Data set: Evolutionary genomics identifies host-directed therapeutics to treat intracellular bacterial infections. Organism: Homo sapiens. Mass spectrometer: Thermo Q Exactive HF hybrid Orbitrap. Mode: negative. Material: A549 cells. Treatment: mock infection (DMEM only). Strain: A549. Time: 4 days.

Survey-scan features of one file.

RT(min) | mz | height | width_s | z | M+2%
7.15 | 838.4351 | 1.8e5 | 4 | - | -
7.15 | 848.6446 | 9.0e5 | 4 | 1 | 20
7.15 | 828.6618 | 7.5e5 | 6 | 1 | 17
7.15 | 720.6167 | 7.2e5 | 5 | 1 | -
7.15 | 771.6325 | 6.6e5 | 6 | 1 | -
7.15 | 784.5876 | 5.7e5 | 11 | 1 | -
7.15 | 694.6020 | 5.2e5 | 5 | 1 | -
7.15 | 687.5422 | 4.9e5 | 5 | - | -
7.15 | 634.5791 | 4.2e5 | 4 | 1 | -
7.15 | 774.5889 | 2.8e5 | 4 | - | -
7.15 | 716.5599 | 2.5e5 | 6 | - | -
7.15 | 1081.7491 | 2.1e5 | 12 | - | -
7.16 | 731.5797 | 1.7e6 | 7 | 1 | -
7.16 | 776.4192 | 7.7e5 | 4 | - | -
7.16 | 762.4031 | 7.0e5 | 5 | 1 | -
7.16 | 529.6822 | 3.3e5 | 5 | 1 | -
7.16 | 449.4366 | 2.7e5 | 6 | - | -
7.17 | 670.5564 | 3.1e5 | 4 | 1 | -
7.17 | 565.4398 | 2.3e5 | 3 | - | -
7.18 | 697.5748 | 9.4e5 | 4 | 1 | -
7.18 | 301.7881 | 5.3e5 | 4 | - | -
7.18 | 779.3938 | 3.4e5 | 4 | 1 | -
7.18 | 696.5721 | 3.4e5 | 5 | - | -
7.18 | 748.5722 | 1.8e5 | 4 | - | -
7.18 | 337.3114 | 1.8e5 | 23 | - | -
7.18 | 882.6595 | 4.3e5 | 6 | - | -
7.18 | 886.6969 | 4.2e5 | 5 | 1 | -
7.18 | 777.4214 | 3.0e5 | 4 | - | -
7.18 | 836.5802 | 2.2e5 | 6 | 1 | -
7.18 | 529.2332 | 2.1e5 | 5 | 1 | -
7.18 | 1554.2287 | 2.0e5 | 5 | 1 | 96
7.19 | 883.6981 | 1.0e6 | 6 | - | -
7.19 | 868.6451 | 2.5e5 | 4 | 1 | -
7.19 | 634.4088 | 2.4e5 | 4 | - | -
7.19 | 716.5980 | 1.9e5 | 5 | - | -
7.20 | 726.6283 | 1.7e5 | 4 | - | -
7.21 | 743.6164 | 5.4e5 | 4 | 1 | 20
7.21 | 956.6602 | 3.5e5 | 6 | - | -
7.21 | 717.6021 | 2.0e5 | 5 | - | -
7.21 | 898.6573 | 7.1e5 | 9 | 1 | -
7.21 | 938.6588 | 2.2e5 | 5 | - | -
7.21 | 841.6540 | 2.0e5 | 6 | 1 | -
7.21 | 877.6284 | 2.0e5 | 8 | - | -
7.21 | 1580.2453 | 2.0e5 | 9 | 1 | -
7.21 | 740.6421 | 1.9e5 | 6 | - | -
7.22 | 769.6258 | 5.0e5 | 6 | 1 | -
7.23 | 942.6415 | 2.8e5 | 6 | - | -
7.24 | 845.6587 | 9.2e5 | 4 | - | -
7.24 | 613.5054 | 2.5e5 | 6 | 1 | -
7.24 | 834.6253 | 1.2e6 | 7 | 1 | 50
7.24 | 627.5218 | 6.1e5 | 6 | 1 | -
7.25 | 766.5773 | 5.4e5 | 6 | 1 | -
7.25 | 894.6207 | 2.2e5 | 11 | - | -
7.26 | 845.6120 | 2.4e5 | 13 | 1 | -
7.26 | 875.6916 | 6.2e5 | 4 | 1 | -
7.26 | 810.6046 | 2.6e5 | 11 | 1 | -
7.26 | 883.6557 | 2.6e5 | 8 | - | -
7.26 | 792.5931 | 2.0e5 | 6 | 1 | -
7.27 | 822.6050 | 1.5e6 | 7 | 1 | -
7.27 | 796.5881 | 9.3e5 | 6 | 1 | -
7.28 | 910.6999 | 5.0e5 | 8 | - | -
7.28 | 1180.7946 | 2.5e5 | 5 | 1 | -
7.29 | 693.5808 | 4.0e5 | 6 | - | -
7.29 | 697.5442 | 3.4e5 | 5 | - | -
7.29 | 903.6425 | 3.1e5 | 6 | 1 | -
7.29 | 981.7187 | 2.8e5 | 12 | 1 | -
7.29 | 277.1825 | 1.8e5 | 10 | - | -
7.29 | 301.7935 | 4.4e5 | 2 | - | -
7.29 | 598.5173 | 3.1e5 | 16 | - | -
7.29 | 832.6456 | 3.0e5 | 7 | - | -
7.29 | 968.6563 | 3.0e5 | 13 | 1 | -
7.29 | 748.3676 | 2.7e5 | 5 | - | -
7.29 | 994.6752 | 2.2e5 | 8 | 1 | -
7.29 | 732.5449 | 2.0e5 | 7 | - | -
7.30 | 696.5725 | 8.6e5 | 5 | - | -
7.30 | 681.5577 | 7.4e5 | 6 | - | -
7.30 | 297.1530 | 3.9e5 | 11 | - | -
7.30 | 778.5990 | 2.2e5 | 5 | - | -
7.30 | 976.7033 | 2.1e5 | 6 | 1 | -
7.30 | 712.5563 | 2.0e5 | 9 | - | -
7.30 | 891.6790 | 1.9e5 | 9 | - | -
7.31 | 697.5750 | 1.7e6 | 5 | 1 | 13
7.31 | 610.5795 | 8.9e5 | 5 | 1 | 11
7.31 | 966.6884 | 7.2e5 | 5 | 1 | -
7.31 | 670.5559 | 5.3e5 | 5 | 1 | -
7.31 | 952.6678 | 4.7e5 | 4 | - | -
7.31 | 706.5977 | 4.4e5 | 5 | - | -
7.31 | 660.5951 | 4.3e5 | 5 | - | -
7.31 | 911.7019 | 3.7e5 | 9 | - | -
7.31 | 982.6731 | 3.3e5 | 8 | 1 | -
7.31 | 929.6596 | 2.2e5 | 4 | 1 | -
7.31 | 1008.6883 | 1.9e5 | 7 | - | -
7.32 | 311.1689 | 1.2e6 | 9 | 1 | -
7.32 | 804.5925 | 6.2e5 | 5 | 1 | -
7.32 | 863.6439 | 5.9e5 | 10 | 1 | -
7.32 | 596.5644 | 5.5e5 | 5 | 1 | -
7.32 | 867.6691 | 3.4e5 | 6 | - | -
7.32 | 849.6625 | 2.1e5 | 2 | - | -
7.32 | 908.6896 | 2.0e5 | 7 | - | -
7.32 | 393.2846 | 1.9e5 | 11 | - | -
